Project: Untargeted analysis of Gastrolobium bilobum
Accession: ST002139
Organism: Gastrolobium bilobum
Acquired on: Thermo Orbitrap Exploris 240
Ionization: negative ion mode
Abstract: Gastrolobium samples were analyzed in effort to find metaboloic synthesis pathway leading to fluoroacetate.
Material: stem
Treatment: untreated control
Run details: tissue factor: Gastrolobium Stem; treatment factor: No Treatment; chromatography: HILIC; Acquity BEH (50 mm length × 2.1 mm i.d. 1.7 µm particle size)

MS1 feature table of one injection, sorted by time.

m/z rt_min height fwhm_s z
198.9178 2.26 7.1e4 2 -
189.9402 2.26 5.8e4 1 -
331.9842 2.27 4.5e5 2 1
317.0101 2.27 3.1e5 1 -
188.9418 2.27 1.5e5 2 -
273.9422 2.27 1.3e5 1 -
227.9368 2.27 1.3e5 2 -
434.8644 2.27 1.0e5 1 -
466.8015 2.27 9.8e4 0 -
391.8711 2.27 9.5e4 1 -
267.9529 2.27 8.4e4 1 -
237.0617 2.27 7.5e4 3 -
186.9342 2.27 7.1e4 2 -
481.0966 2.27 6.7e4 1 -
203.9368 2.27 5.7e4 3 -
131.0714 2.27 5.6e4 7 -
143.9520 2.27 4.8e4 2 -
168.9812 2.27 2.1e5 3 -
159.9653 2.27 1.8e5 1 -
532.8409 2.27 1.0e5 1 -
166.9750 2.27 9.1e4 1 -
423.0544 2.27 6.5e4 1 -
157.9314 2.27 6.3e4 2 -
200.9863 2.27 9.0e4 4 -
387.0098 2.27 1.8e5 2 -
387.8460 2.27 1.8e5 2 -
608.8360 2.27 9.1e4 2 -
235.9030 2.27 4.6e4 1 -
68.9958 2.28 7.2e4 2 -
328.9683 2.28 6.8e4 3 -
158.9254 2.28 6.5e4 2 -
510.8592 2.28 2.1e5 2 -
78.9591 2.28 2.0e5 2 -
586.8544 2.28 1.2e5 1 -
226.8013 2.28 9.3e4 4 -
512.8224 2.28 8.4e4 1 -
146.0347 2.28 8.1e4 2 -
142.9751 2.28 5.9e5 2 -
488.8773 2.28 4.1e5 2 -
98.9738 2.28 7.2e4 2 -
392.9044 2.28 6.8e4 1 -
132.0303 2.28 5.5e4 1 -
294.9277 2.28 2.3e5 2 -
444.8197 2.28 2.0e5 3 -
157.8718 2.28 6.9e4 4 -
293.9281 2.29 6.7e4 1 -
630.8175 2.29 5.6e4 3 -
196.8947 2.29 3.1e5 3 -
289.8691 2.29 2.0e5 2 -
238.8978 2.29 1.1e5 2 -
224.8035 2.29 1.1e5 6 -
542.7965 2.29 1.0e5 3 -
243.8637 2.29 7.8e4 2 -
236.7590 2.29 6.4e4 3 -
178.9401 2.29 5.7e4 2 -
657.8248 2.29 5.3e4 2 -
234.7614 2.29 1.5e5 3 -
230.7663 2.29 1.2e5 3 -
668.8158 2.29 9.1e4 2 -
706.8129 2.29 8.5e4 1 -
334.8797 2.29 4.8e4 1 -
232.7638 2.29 2.0e5 3 -
310.9561 2.29 7.5e4 3 -
283.9031 2.30 1.0e5 2 -
662.7548 2.30 6.2e4 3 -
254.9133 2.30 5.5e4 3 -
335.8746 2.30 3.0e5 2 -
446.8203 2.30 7.7e4 3 -
235.9031 2.30 5.3e4 2 -
646.7870 2.30 5.2e4 2 -
314.9054 2.30 4.5e5 4 -
460.9467 2.30 1.7e5 3 -
263.0173 2.30 9.1e4 2 -
532.8409 2.30 8.4e4 2 -
635.7965 2.30 5.5e4 2 -
165.0404 2.30 1.5e5 3 -
336.8874 2.30 1.3e5 3 -
196.9761 2.30 1.2e5 4 -
564.7784 2.30 1.1e5 2 -
68.9959 2.30 1.0e5 2 -
291.0375 2.30 8.7e4 2 -
348.8432 2.30 7.3e4 3 -
555.7868 2.30 5.1e4 1 -
91.0002 2.31 3.4e5 3 -
68.0016 2.31 1.3e5 2 -
466.8013 2.31 8.1e4 3 -
423.0550 2.31 6.3e4 1 -
566.7794 2.31 5.9e4 1 -
403.0260 2.31 5.4e4 2 -
80.0016 2.31 5.3e4 5 -
331.9842 2.31 4.1e5 2 -
159.9652 2.31 1.9e5 2 -
175.9418 2.31 5.7e4 3 -
481.0965 2.31 5.3e4 2 -
142.9445 2.31 5.1e4 2 -
141.9365 2.31 5.0e4 2 -
317.0101 2.31 3.2e5 2 -
216.9284 2.31 2.7e5 6 -
227.9368 2.31 1.6e5 2 -
249.9423 2.31 1.3e5 2 -
115.0036 2.31 1.1e5 2 -
434.8641 2.31 8.7e4 3 -
267.9529 2.31 6.9e4 3 -
408.8810 2.31 6.5e4 2 -
209.0666 2.31 4.5e4 3 -
147.0299 2.31 1.1e5 3 -
237.0616 2.31 5.9e4 2 -
157.9314 2.31 5.6e4 2 -
195.0510 2.32 3.4e5 4 -
390.8705 2.32 2.9e5 3 1
188.9417 2.32 1.7e5 2 -
273.9423 2.32 1.5e5 1 -
346.8427 2.32 1.1e5 4 -
185.9473 2.32 9.1e4 2 -
368.8247 2.32 8.4e4 2 -
332.9861 2.32 7.6e4 2 -
143.9520 2.32 6.1e4 3 -
255.0551 2.32 5.6e4 3 -
362.8754 2.32 4.4e5 3 1
325.0777 2.32 2.9e5 2 -
186.9341 2.32 7.4e4 3 -
233.9297 2.32 3.8e5 3 -
284.9160 2.32 1.1e5 2 -
296.8715 2.32 9.1e4 2 -
173.0091 2.32 8.6e4 3 -
189.9402 2.32 6.5e4 2 -
360.8809 2.32 6.3e4 2 -
305.8848 2.32 5.5e4 3 -
305.0490 2.32 3.7e5 3 1
316.8533 2.32 7.7e4 3 -
192.8406 2.32 5.5e4 3 -
311.0150 2.32 4.6e4 3 -
383.1196 2.33 4.4e5 2 1
355.0459 2.33 1.7e5 2 -
259.0436 2.33 5.7e4 3 -
294.8712 2.33 1.5e5 4 -
203.9368 2.33 5.9e4 3 -
299.9191 2.33 1.3e5 3 -
138.8602 2.33 1.0e5 5 -
248.9219 2.33 1.0e5 2 -
203.0197 2.33 3.8e5 1 -
182.9776 2.33 1.3e5 2 -
376.0555 2.33 8.7e4 3 -
288.9546 2.33 7.7e4 3 -
290.9524 2.34 6.3e4 2 -
182.9777 2.35 1.4e5 2 -
310.8875 2.35 5.3e4 1 -
318.8538 2.35 6.6e4 1 -
232.9446 2.35 6.1e4 2 -
228.9825 2.35 5.0e4 2 -
68.9960 2.35 1.3e5 3 -
264.8818 2.35 8.9e4 3 -
229.0088 2.35 6.0e4 6 -
132.9918 2.36 5.7e5 1 -
182.9796 2.36 1.3e5 1 -
348.8209 2.36 6.1e4 2 -
414.8122 2.36 5.0e4 2 -
198.8949 2.36 1.6e5 3 -
104.9290 2.37 9.8e4 1 -
260.9163 2.37 9.7e4 4 -
196.9218 2.37 9.3e4 1 -
209.9191 2.37 8.3e4 2 -
388.8415 2.37 5.2e4 3 -
325.1843 2.37 4.9e4 2 -
340.8597 2.37 4.6e5 1 -
342.8548 2.37 3.5e5 1 -
148.9390 2.37 2.5e5 1 -
338.8592 2.37 1.8e5 3 -
102.9336 2.37 1.8e5 2 -
130.9397 2.37 1.3e5 1 -
344.8515 2.37 1.2e5 1 -
150.9345 2.37 1.0e5 2 -
346.8253 2.37 9.7e4 2 -
490.7849 2.37 8.4e4 1 -
488.7886 2.37 8.2e4 1 -
150.9165 2.37 7.6e4 1 -
100.9049 2.37 6.5e4 2 -
200.8902 2.37 6.0e4 5 -
492.7818 2.37 4.6e4 1 -
235.9261 2.37 1.5e5 2 -
241.0118 2.37 6.4e4 1 -
486.7898 2.37 5.9e4 1 -
408.8467 2.37 9.4e4 1 -
266.8823 2.37 7.4e4 5 -
311.1687 2.37 5.1e4 2 -
410.8425 2.37 5.4e4 2 -
262.9118 2.38 5.4e4 2 -
344.8251 2.38 6.3e4 6 -
207.9187 2.38 5.6e4 1 -
193.9268 2.38 4.9e4 1 -
100.9050 2.39 5.9e4 2 -
161.8846 2.39 1.0e5 8 -
227.0552 2.39 6.4e4 1 -
406.8468 2.39 4.7e4 5 -
133.0142 2.39 4.5e5 5 -
328.9038 2.39 4.6e4 5 -
193.0605 2.40 4.5e4 5 -
228.9825 2.40 6.4e4 3 -
376.0554 2.40 4.7e4 4 -
254.0518 2.40 6.6e4 2 -
232.9447 2.41 7.3e4 4 -
157.8720 2.41 5.9e4 5 -
194.9886 2.41 4.6e4 5 -
248.9603 2.41 4.8e4 2 -
195.0511 2.42 1.2e5 4 -
155.8742 2.42 9.1e4 7 -
216.9285 2.42 7.1e4 4 -
316.8534 2.42 5.1e4 4 -
182.9778 2.42 1.8e5 4 -
164.9570 2.42 1.3e5 4 -
159.8868 2.42 1.1e5 15 -
100.9046 2.42 6.0e4 2 -
196.8943 2.43 1.3e5 6 -
310.8874 2.43 5.5e4 6 -
289.0330 2.43 5.1e4 4 -
288.9546 2.43 4.8e4 5 -
276.0337 2.43 1.1e5 5 -
264.8818 2.43 1.0e5 5 -
294.8712 2.43 6.1e4 4 -
136.8631 2.43 5.6e5 6 -
230.7663 2.43 1.0e5 2 -
80.0016 2.43 5.0e4 5 -
163.9857 2.44 5.3e4 5 -
227.0528 2.44 6.1e4 3 -
79.0176 2.44 5.4e4 8 -
207.0510 2.44 6.2e4 4 -
224.8034 2.45 1.0e5 5 -
259.0435 2.45 8.9e4 4 -
145.9417 2.45 5.9e4 2 -
100.9045 2.45 5.4e4 3 -
236.7591 2.45 5.1e4 3 -
146.9386 2.45 5.4e5 6 -
259.0225 2.45 8.8e4 2 -
410.8121 2.45 5.7e4 4 -
232.7639 2.45 1.4e5 5 -
189.9315 2.45 1.3e5 4 -
138.8602 2.45 1.0e5 7 -
242.8999 2.45 6.7e4 4 -
242.9435 2.45 4.7e4 3 -
258.9159 2.46 2.2e5 6 -
68.9960 2.46 1.7e5 8 -
234.7615 2.46 9.5e4 5 -
342.8248 2.46 8.1e4 5 -
290.9810 2.46 5.3e4 5 -
394.8909 2.46 5.1e4 5 -
128.9596 2.46 6.1e4 5 -
260.8810 2.46 4.7e4 2 -
335.8621 2.46 4.6e4 4 -
404.8462 2.46 8.6e4 2 -
183.0026 2.46 7.1e4 6 -
146.9660 2.46 2.7e5 5 -
366.9846 2.46 6.6e4 3 -
100.9049 2.47 7.5e4 2 -
129.9758 2.47 5.3e4 3 -
326.9033 2.47 1.2e5 4 -
472.8337 2.47 7.1e4 4 -
320.8866 2.47 6.3e4 4 -
131.0714 2.47 5.9e4 9 -
182.9801 2.47 1.9e5 4 -
386.8413 2.47 1.3e5 3 -
197.9632 2.47 1.1e5 4 -
228.9825 2.47 6.4e4 3 -
82.9719 2.47 5.6e4 23 -
182.9780 2.47 1.9e5 8 -
340.8357 2.48 5.7e4 2 -
128.8781 2.48 7.1e4 1 -
336.8588 2.48 4.5e5 2 -
199.8869 2.48 1.0e5 2 -
163.9287 2.48 9.4e4 1 -
187.8887 2.48 6.8e4 1 -
144.8945 2.48 5.9e4 2 -
210.9501 2.48 5.8e4 1 -
206.9726 2.48 5.6e4 1 -
214.8797 2.48 5.5e4 4 -
159.8939 2.48 5.3e4 1 -
180.8996 2.48 5.8e5 1 -
207.9187 2.48 3.8e5 1 -
197.8898 2.48 3.4e5 1 -
170.8708 2.48 3.0e5 2 -
226.9661 2.48 2.4e5 1 -
182.8967 2.48 2.3e5 1 -
321.8991 2.48 1.7e5 1 -
130.9836 2.48 1.4e5 1 -
228.9791 2.48 9.5e4 9 -
302.9134 2.48 9.3e4 1 -
126.8810 2.48 9.2e4 2 -
175.9688 2.48 8.2e4 1 -
162.8934 2.48 7.8e4 1 -
386.9394 2.48 7.8e4 1 -
290.9506 2.48 7.6e4 1 -
303.9123 2.48 6.7e4 1 -
340.9462 2.48 6.7e4 1 -
188.8876 2.48 6.4e4 1 -
294.8801 2.49 3.1e5 1 1
289.9491 2.49 2.1e5 1 -
136.9098 2.49 2.0e5 1 -
418.8893 2.49 1.6e5 1 -
326.8300 2.49 1.3e5 1 -
285.9085 2.49 1.0e5 1 -
224.9087 2.49 9.0e4 1 -
372.8962 2.49 8.8e4 1 -
225.8972 2.49 7.5e4 1 -
291.9468 2.49 6.4e4 1 -
146.0347 2.49 6.0e4 3 -
288.9363 2.49 5.3e4 1 -
239.9031 2.49 5.2e4 1 -
98.9068 2.49 2.5e5 6 -
235.9261 2.49 2.4e5 1 -
190.8884 2.49 1.0e5 1 -
354.8912 2.49 8.9e4 1 -
450.8392 2.49 7.5e4 1 -
184.8898 2.49 6.6e4 2 -
335.8912 2.49 5.2e4 1 -
172.8678 2.49 2.4e5 1 -
142.8966 2.49 9.6e4 4 -
334.8639 2.49 7.9e4 2 -
100.9051 2.49 7.3e4 1 -
153.9000 2.49 6.5e4 1 -
68.9959 2.49 1.6e5 1 -
189.8581 2.49 8.4e4 2 -
310.8652 2.49 8.4e4 2 -
98.9558 2.50 5.2e5 0 -
346.9784 2.50 2.9e5 4 -
216.9095 2.50 2.2e5 1 -
346.8139 2.50 2.1e5 1 -
314.8644 2.50 1.4e5 1 -
210.9404 2.50 8.3e4 1 -
242.8503 2.50 8.1e4 1 -
297.9849 2.50 7.1e4 4 -
196.9316 2.50 5.5e5 1 -
280.9561 2.50 5.3e5 1 -
289.0236 2.50 3.8e5 1 -
230.9816 2.50 3.0e5 1 -
191.0198 2.50 3.0e5 1 -
314.8292 2.50 2.8e5 1 -
187.9417 2.50 2.3e5 1 -
322.8302 2.50 1.8e5 1 -
262.9024 2.50 9.4e4 1 -
200.9862 2.50 8.0e4 1 -
164.9350 2.50 7.2e4 1 -
227.0529 2.50 7.0e4 4 -
236.8304 2.50 6.1e4 7 -
314.8759 2.50 5.6e4 1 -
320.8277 2.50 4.0e5 1 -
317.8281 2.50 2.3e5 1 -
220.9625 2.50 8.4e4 4 -
294.8523 2.50 7.1e4 1 -
240.8495 2.50 6.6e4 1 -
236.8514 2.50 4.6e4 1 -
218.9653 2.51 2.4e5 2 -
342.8147 2.51 6.4e4 2 -
164.9477 2.51 5.3e4 1 -
264.8724 2.51 9.0e4 1 -
227.0595 2.51 7.7e4 2 -
214.8799 2.51 8.1e4 2 -
100.9047 2.51 6.4e4 1 -
187.8610 2.52 1.9e5 3 -
189.8582 2.52 1.3e5 2 -
182.9739 2.52 7.4e4 2 -
304.9086 2.52 3.2e5 4 1
224.9088 2.52 9.6e4 3 -
344.9791 2.52 7.7e4 4 -
190.8884 2.53 8.7e4 4 -
306.9070 2.53 5.3e4 2 -
183.0029 2.53 6.8e4 1 -
226.8012 2.53 5.3e4 5 -
100.9050 2.53 8.1e4 1 -
354.8914 2.53 5.5e4 2 -
187.8887 2.53 6.3e4 10 -
294.8802 2.54 5.4e4 5 -
191.9321 2.55 8.0e4 6 -
228.9824 2.55 6.8e4 6 -
290.9810 2.55 4.7e4 5 -
102.9488 2.55 1.7e5 11 -
227.0565 2.55 8.1e4 1 -
404.8462 2.55 6.4e4 5 -
340.8358 2.55 5.9e4 5 -
234.7614 2.55 5.7e4 6 -
196.8943 2.55 8.9e4 4 -
472.8337 2.55 5.3e4 2 -
482.7890 2.55 5.7e4 2 -
264.8817 2.55 5.5e4 3 -
338.8596 2.56 5.7e4 4 -
68.9960 2.56 1.7e5 3 -
96.9601 2.56 1.1e5 2 -
192.0595 2.56 7.6e4 4 -
192.8405 2.56 5.6e4 2 -
108.9356 2.56 6.3e4 1 -
80.0016 2.56 5.3e4 4 -
220.9625 2.56 5.0e4 2 -
240.0806 2.56 4.6e4 4 -
183.0033 2.57 7.2e4 3 -
159.8938 2.57 5.3e4 7 -
280.8872 2.57 6.1e4 3 -
456.8613 2.57 4.7e4 2 -
174.8650 2.57 7.3e4 8 -
98.9068 2.58 2.3e5 19 -
138.9069 2.58 9.6e4 13 -
272.9589 2.58 5.0e4 2 -
142.8966 2.58 8.7e4 12 -
